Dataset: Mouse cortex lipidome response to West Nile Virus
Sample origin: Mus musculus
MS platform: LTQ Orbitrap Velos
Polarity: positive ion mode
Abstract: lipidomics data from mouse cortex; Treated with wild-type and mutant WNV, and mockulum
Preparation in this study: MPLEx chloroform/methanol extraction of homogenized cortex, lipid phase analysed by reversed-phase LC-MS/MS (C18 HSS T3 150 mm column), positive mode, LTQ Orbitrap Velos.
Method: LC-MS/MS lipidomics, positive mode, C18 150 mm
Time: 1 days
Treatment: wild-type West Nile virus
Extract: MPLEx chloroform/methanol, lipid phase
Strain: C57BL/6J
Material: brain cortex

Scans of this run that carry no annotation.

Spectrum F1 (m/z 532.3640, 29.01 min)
strong, 30-100%	375.171; 489.294; 431.233
medium, 5-30%	487.298; 213.124; 128.954; 369.336; 191.144; 471.281; 319.109; 120.966
weak, 0-5%	152.939; 526.057; 321.052; 221.186; 308.018; 90.876; 508.901; 94.070; 204.965; 211.876; 93.108

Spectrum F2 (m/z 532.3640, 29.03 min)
strong, 30-100%	487.358; 489.337
medium, 5-30%	471.356; 431.367; 514.305; 447.138; 515.344
weak, 0-5%	341.261; 461.260; 264.059; 490.803; 523.409; 490.102; 497.307; 474.280; 449.437

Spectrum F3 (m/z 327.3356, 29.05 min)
strong, 30-100%	251.017
medium, 5-30%	309.121; 281.318; 310.194; 133.069; 291.234; 282.159; 175.047
weak, 0-5%	187.064; 285.292; 239.208; 267.209; 164.866; 253.240; 268.776; 299.281; 257.150; 81.109; 177.204; 235.181; 286.294; 249.176

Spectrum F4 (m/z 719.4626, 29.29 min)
strong, 30-100%	702.394
medium, 5-30%	646.374
weak, 0-5%	645.324; 533.312; 621.512; 191.057; 192.020; 463.290

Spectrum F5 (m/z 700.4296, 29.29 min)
strong, 30-100%	700.427; 482.261; 264.095
medium, 5-30%	184.073
weak, 0-5%	219.174; 340.000; 92.091; 115.075; 390.350; 535.208; 103.948; 91.093; 115.986; 167.863; 101.084

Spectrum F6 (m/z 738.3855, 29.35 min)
strong, 30-100%	548.240
medium, 5-30%	617.650; 719.533; 639.774; 720.527; 547.313; 679.404; 692.569; 562.497; 436.745; 640.558
weak, 0-5%	677.210; 575.644; 400.428; 682.672; 664.347; 531.645; 667.196; 643.615; 721.316; 471.184; 184.022; 653.193; 549.327; 659.525; 408.370; 503.347; 185.075

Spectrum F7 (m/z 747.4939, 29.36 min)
strong, 30-100%	191.143; 747.490; 192.146; 184.073; 649.513
medium, 5-30%	463.216; 135.080; 193.149; 465.230; 142.948; 120.967; 124.938; 627.539; 557.263; 164.151; 341.304; 195.921; 133.084; 158.079
weak, 0-5%	146.982; 315.056; 519.566; 106.854; 496.834; 540.159; 254.265; 243.775

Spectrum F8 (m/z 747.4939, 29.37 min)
strong, 30-100%	747.501; 649.498
medium, 5-30%	702.449; 646.380; 191.096; 604.573; 729.423; 645.357; 192.054; 533.311; 701.530; 556.381; 728.668; 650.558; 555.120
weak, 0-5%	589.627; 465.371; 685.346; 644.508; 590.279; 557.359; 590.925; 463.212; 691.787; 607.232; 295.292; 662.093; 603.565

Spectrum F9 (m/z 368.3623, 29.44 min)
strong, 30-100%	350.342; 323.251; 336.259
medium, 5-30%	351.271; 327.070; 281.062; 326.384; 106.074; 340.388; 332.337; 333.317; 310.097; 309.254; 324.275; 214.119
weak, 0-5%	271.256; 149.197; 254.195; 287.251; 169.983; 179.868; 138.966; 312.312; 294.221; 304.281; 234.131; 109.141; 267.082

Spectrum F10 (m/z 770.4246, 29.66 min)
strong, 30-100%	727.386
medium, 5-30%	548.352; 629.461; 647.410; 223.058; 753.475
weak, 0-5%	205.998; 341.324; 728.023

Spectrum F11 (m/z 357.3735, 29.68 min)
strong, 30-100%	255.112; 245.149
medium, 5-30%	171.068; 339.183; 273.204; 227.138; 115.040; 133.003; 271.866; 321.238
weak, 0-5%	312.385; 297.128; 311.241; 299.019; 265.222; 340.067; 315.164; 269.119; 247.123; 283.210; 128.890; 275.065

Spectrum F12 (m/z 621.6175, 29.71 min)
strong, 30-100%	603.549; 311.305
medium, 5-30%	561.732; 536.270; 533.469; 565.234; 605.685; 514.144; 604.656; 281.992; 542.350; 337.283; 496.590; 521.403; 480.444; 355.118; 402.989; 395.346; 291.259; 309.218; 553.616; 369.270; 507.487; 150.037; 181.091; 360.945; 577.597; 267.118

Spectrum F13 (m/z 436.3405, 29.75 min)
strong, 30-100%	98.984; 354.274
medium, 5-30%	210.949; 251.046; 128.953; 376.217; 154.122; 212.947
weak, 0-5%	171.147; 181.197; 248.233; 100.988; 142.895; 101.112; 175.918; 161.117; 363.893; 217.805; 148.980; 148.985

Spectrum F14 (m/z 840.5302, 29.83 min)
strong, 30-100%	822.519
medium, 5-30%	699.451; 804.577; 655.527; 341.307; 663.469; 681.543
weak, 0-5%	779.417; 310.338; 761.535; 823.307; 753.431; 742.492; 207.981; 392.294; 797.647; 482.288; 781.380

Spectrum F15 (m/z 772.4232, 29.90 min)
strong, 30-100%	729.378
medium, 5-30%	631.436; 548.302; 225.087; 649.510
weak, 0-5%	755.385; 207.965; 754.469; 674.587; 341.267; 730.314; 728.224; 342.319

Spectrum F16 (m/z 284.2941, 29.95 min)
strong, 30-100%	266.243; 248.239
medium, 5-30%	267.232; 249.207
weak, 0-5%	247.223; 213.140; 178.231; 150.105; 185.136; 265.327; 142.070; 143.165; 227.263; 192.186; 128.170

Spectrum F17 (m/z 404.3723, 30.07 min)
strong, 30-100%	330.246
medium, 5-30%	137.018; 329.242; 404.378; 138.021
weak, 0-5%	387.266; 128.954; 321.220; 104.992

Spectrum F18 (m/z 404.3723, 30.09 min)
strong, 30-100%	330.218
medium, 5-30%	136.934; 387.289; 329.219; 386.305
weak, 0-5%	321.176; 359.207; 341.132; 138.030

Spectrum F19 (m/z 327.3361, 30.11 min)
strong, 30-100%	251.039; 309.121
medium, 5-30%	213.223; 239.240; 266.962; 177.114; 175.024; 172.999; 281.339; 225.024; 127.077; 310.164; 257.083; 285.011
weak, 0-5%	255.086; 219.092; 280.073; 206.979; 291.082; 139.865; 195.178

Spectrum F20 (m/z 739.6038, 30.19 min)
strong, 30-100%	599.494; 722.455; 681.547; 704.501; 183.983; 723.391; 667.075
medium, 5-30%	642.778; 379.916; 456.381; 731.627; 521.601; 227.127; 581.588; 685.486; 481.195; 641.211; 303.207; 708.453; 654.863; 465.480; 664.284; 237.177; 679.694; 548.279; 357.837; 680.371; 500.362

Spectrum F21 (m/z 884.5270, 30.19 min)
strong, 30-100%	184.073; 341.304
medium, 5-30%	797.507; 186.015; 421.193; 600.231
weak, 0-5%	465.351; 155.010; 95.085; 105.069; 395.311; 185.076; 508.283; 167.979; 199.098; 327.281; 157.099; 699.527; 866.508; 744.004; 415.238; 171.118; 229.140; 839.027; 872.195; 483.462; 333.377; 486.431

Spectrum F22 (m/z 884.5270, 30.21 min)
strong, 30-100%	884.540; 866.591; 797.531
medium, 5-30%	699.612; 848.645; 600.294; 841.603; 867.583; 681.729; 624.564; 341.342
weak, 0-5%	717.526; 799.792; 761.523; 726.404; 852.645; 680.748; 612.575; 663.716; 789.404; 465.410; 798.497; 688.414; 770.739; 704.671; 707.514; 743.653; 508.468

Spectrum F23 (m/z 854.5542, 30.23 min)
strong, 30-100%	836.544
medium, 5-30%	496.264; 183.937; 636.474; 818.484; 811.508; 618.434; 620.415; 478.370; 542.362
weak, 0-5%	713.617; 837.562; 767.552; 606.314; 731.616; 400.242; 795.632; 695.528; 822.594; 810.745

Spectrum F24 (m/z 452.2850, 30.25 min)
strong, 30-100%	407.271; 434.456; 435.303
medium, 5-30%	394.304; 408.023; 392.396; 389.383; 318.362; 295.044; 354.382; 374.355; 398.279; 350.336; 432.808; 381.896; 109.079; 410.868; 424.347
weak, 0-5%	327.342; 399.413; 367.184; 436.357; 151.094; 213.248; 182.944; 233.253; 321.213; 184.085

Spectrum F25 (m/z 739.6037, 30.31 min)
strong, 30-100%	721.536; 680.738; 654.433; 495.091; 641.517; 665.496; 393.460; 638.710; 695.203
medium, 5-30%	598.539; 666.629; 623.920; 703.288; 512.484; 588.583; 707.529; 730.562; 580.567; 335.237; 184.185; 593.475; 634.669; 617.343; 633.908; 688.420; 701.734; 531.333; 652.455

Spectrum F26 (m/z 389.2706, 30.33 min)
strong, 30-100%	372.194; 306.147
medium, 5-30%	205.989; 170.012
weak, 0-5%	184.130; 250.199; 186.125

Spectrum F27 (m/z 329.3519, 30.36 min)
strong, 30-100%	98.984
medium, 5-30%	128.953; 174.992; 186.911; 195.035; 109.102; 268.261; 258.725; 176.989
weak, 0-5%	227.110; 303.952; 269.813; 117.026; 291.036

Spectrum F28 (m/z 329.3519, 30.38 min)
strong, 30-100%	253.008; 251.005
medium, 5-30%	311.205; 174.981; 268.168; 269.145; 187.077
weak, 0-5%	209.188; 255.014; 294.023; 284.233; 245.213; 283.185; 176.952; 219.187; 161.112; 130.991; 227.259; 312.238; 281.265; 287.153; 257.186; 237.164; 247.264

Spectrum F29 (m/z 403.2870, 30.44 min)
strong, 30-100%	386.206; 320.196
medium, 5-30%	206.014; 329.227; 170.047
weak, 0-5%	384.371; 264.254; 200.174; 366.365; 198.238; 136.970

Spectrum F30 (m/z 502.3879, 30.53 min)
strong, 30-100%	485.375; 457.284; 484.394; 439.312; 383.274
medium, 5-30%	401.292; 361.446; 417.120; 309.237; 417.977; 444.198; 319.066; 459.253; 456.185; 431.959; 442.320; 421.267; 458.454; 460.936; 446.317; 493.048; 295.225; 281.145; 330.280; 193.065; 486.201; 353.894; 337.361

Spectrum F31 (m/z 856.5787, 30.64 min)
strong, 30-100%	838.541
medium, 5-30%	820.559; 769.504; 184.012; 715.575
weak, 0-5%	660.519; 697.485; 813.478; 572.318; 733.526; 341.300; 797.799; 498.279

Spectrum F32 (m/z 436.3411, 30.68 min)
strong, 30-100%	98.984
medium, 5-30%	210.950; 251.046; 149.022; 128.953; 155.898; 212.947; 141.105
weak, 0-5%	147.882; 283.283; 418.286; 273.858; 204.200; 283.733

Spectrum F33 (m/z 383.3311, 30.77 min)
strong, 30-100%	365.328
medium, 5-30%	323.314; 298.329; 257.180; 163.179; 213.080; 295.219; 217.201; 325.352; 301.275; 283.276; 267.298; 203.210; 281.695; 253.135; 337.268
weak, 0-5%	309.222; 243.099; 310.280; 341.260; 366.389; 305.329; 157.113; 193.183; 229.122; 311.388; 299.281; 347.404

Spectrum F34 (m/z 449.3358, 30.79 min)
strong, 30-100%	431.298; 128.953; 431.383
medium, 5-30%	201.805; 404.910; 98.086; 397.690; 180.987; 99.047

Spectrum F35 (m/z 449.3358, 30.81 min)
strong, 30-100%	431.337
medium, 5-30%	432.357; 404.285; 337.272; 335.254; 393.318; 413.425; 417.484; 391.042; 361.219
weak, 0-5%	235.146; 387.040; 375.362; 206.079; 407.448; 208.008; 363.282; 291.182; 363.883; 367.902; 109.067; 221.067; 129.159; 390.216; 408.083; 231.167; 227.242; 349.412

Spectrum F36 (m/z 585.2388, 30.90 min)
strong, 30-100%	521.506; 576.689; 522.479; 567.476
medium, 5-30%	341.327; 568.496; 539.536; 540.534; 294.220; 500.362; 380.721; 371.254; 445.144; 497.391; 194.955; 527.629; 525.283; 476.967; 566.406; 396.674; 334.713; 578.402; 449.388; 503.136
weak, 0-5%	233.264; 509.265; 461.418; 467.169

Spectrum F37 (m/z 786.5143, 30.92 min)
strong, 30-100%	743.490
medium, 5-30%	433.435; 663.605; 768.653; 563.478; 645.533; 727.254; 562.399; 769.553; 688.629; 564.459; 568.331; 742.501; 601.523; 502.269; 466.503; 729.259; 649.601; 431.012; 730.467; 225.210; 341.335; 728.563
weak, 0-5%	699.632; 184.072; 500.287; 579.485; 524.335

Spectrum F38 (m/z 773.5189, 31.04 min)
strong, 30-100%	756.591; 730.407
medium, 5-30%	773.528; 632.443; 549.338; 650.437; 755.519; 225.107
weak, 0-5%	729.487; 503.529; 342.316; 548.355; 341.416; 675.559; 386.428; 226.034

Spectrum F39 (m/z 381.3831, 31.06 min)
strong, 30-100%	309.243; 363.271
medium, 5-30%	291.240; 336.330; 364.217; 345.360; 273.183; 346.160; 321.224; 179.091; 169.027; 141.057; 307.302
weak, 0-5%	175.122; 296.057; 193.065; 111.022; 251.293; 303.327; 325.224; 239.135; 271.003; 323.172; 167.117; 339.294; 337.269; 234.862; 183.037

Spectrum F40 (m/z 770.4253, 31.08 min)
strong, 30-100%	727.357
medium, 5-30%	548.302; 629.415; 222.984; 647.477; 770.415
weak, 0-5%	753.410; 206.056; 341.307; 728.343

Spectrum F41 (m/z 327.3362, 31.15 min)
strong, 30-100%	251.030
medium, 5-30%	309.087; 174.966; 282.225; 268.216
weak, 0-5%	267.156; 318.278; 239.175; 133.085; 291.169; 226.905; 217.162; 309.976; 177.147; 193.087

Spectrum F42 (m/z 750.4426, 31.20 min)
strong, 30-100%	750.444
medium, 5-30%	314.111; 532.277; 370.173; 184.073; 219.174
weak, 0-5%	152.006; 185.093; 241.156; 588.336; 315.113; 533.278; 185.076; 117.091; 471.355

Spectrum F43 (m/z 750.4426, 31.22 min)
strong, 30-100%	750.435; 532.291
medium, 5-30%	314.106; 370.236; 651.609
weak, 0-5%	588.378; 606.615; 652.638; 732.555; 731.710; 533.371; 185.093; 183.937; 662.438; 609.506; 705.526

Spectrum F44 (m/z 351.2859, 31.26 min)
strong, 30-100%	333.238; 334.250
medium, 5-30%	269.115; 316.320; 307.731; 293.003; 101.121; 211.243; 277.217; 323.669; 291.179; 221.102; 274.814; 281.119; 149.094; 306.810; 165.069; 240.200; 123.119; 243.147; 199.029; 213.048; 309.159; 303.203; 215.145; 290.280; 125.124; 232.986

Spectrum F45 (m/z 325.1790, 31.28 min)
strong, 30-100%	325.184; 308.382
medium, 5-30%	307.231; 290.235; 289.340; 269.207
weak, 0-5%	184.215; 279.274; 297.189; 212.224; 227.219; 251.205; 213.048; 226.112; 280.118; 195.190; 170.130; 267.037; 142.142; 306.275; 151.102; 209.077; 211.061; 139.125; 293.176; 265.290; 253.180; 207.150

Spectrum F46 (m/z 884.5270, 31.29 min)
strong, 30-100%	184.073; 797.506; 341.304
medium, 5-30%	796.448; 866.482; 421.194; 600.233; 185.077; 508.275; 333.144; 167.980; 155.011; 717.453
weak, 0-5%	535.203; 465.235; 186.017; 117.069; 680.608; 107.086; 331.224; 106.853; 362.334; 131.079; 442.437; 102.139

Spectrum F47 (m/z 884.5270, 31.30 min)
strong, 30-100%	866.465; 797.547
medium, 5-30%	699.661; 796.499; 848.634; 681.547; 600.387; 341.335; 867.455
weak, 0-5%	552.387; 779.486; 509.192; 825.599; 663.646; 756.469; 799.149; 826.529; 624.650; 741.695; 852.809; 717.522; 728.450; 798.315; 698.204; 743.636; 840.610; 508.351; 685.517

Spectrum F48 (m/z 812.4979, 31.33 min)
strong, 30-100%	207.998; 184.073
medium, 5-30%	313.273; 605.551; 120.966; 627.527; 142.026; 671.491; 341.305
weak, 0-5%	110.021; 437.326; 653.477; 95.086; 91.054; 107.049; 360.200; 173.132; 339.290; 265.257; 262.137; 705.734; 191.013; 187.126; 746.340; 310.271; 490.367; 392.919

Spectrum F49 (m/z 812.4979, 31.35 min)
strong, 30-100%	794.550; 671.548
medium, 5-30%	627.576; 725.648; 605.636; 714.714; 207.991; 653.563; 753.569; 769.490; 578.407; 776.691; 184.057; 635.463; 795.385; 751.536; 454.292
weak, 0-5%	724.680; 449.358; 771.043; 356.141; 560.294; 611.668; 768.323; 463.279; 313.184; 341.175; 727.519

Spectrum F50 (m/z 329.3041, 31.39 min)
strong, 30-100%	98.984
medium, 5-30%	128.953; 174.991; 187.111; 186.912; 195.035
weak, 0-5%	255.119; 176.987; 137.132; 92.119

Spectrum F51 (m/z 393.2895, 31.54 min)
strong, 30-100%	149.023; 150.027; 151.028
medium, 5-30%	219.174; 295.316; 95.086; 128.954; 167.033; 169.039; 155.010
weak, 0-5%	109.101; 128.107; 123.118; 159.116; 168.036; 337.024; 179.783; 213.136; 102.014
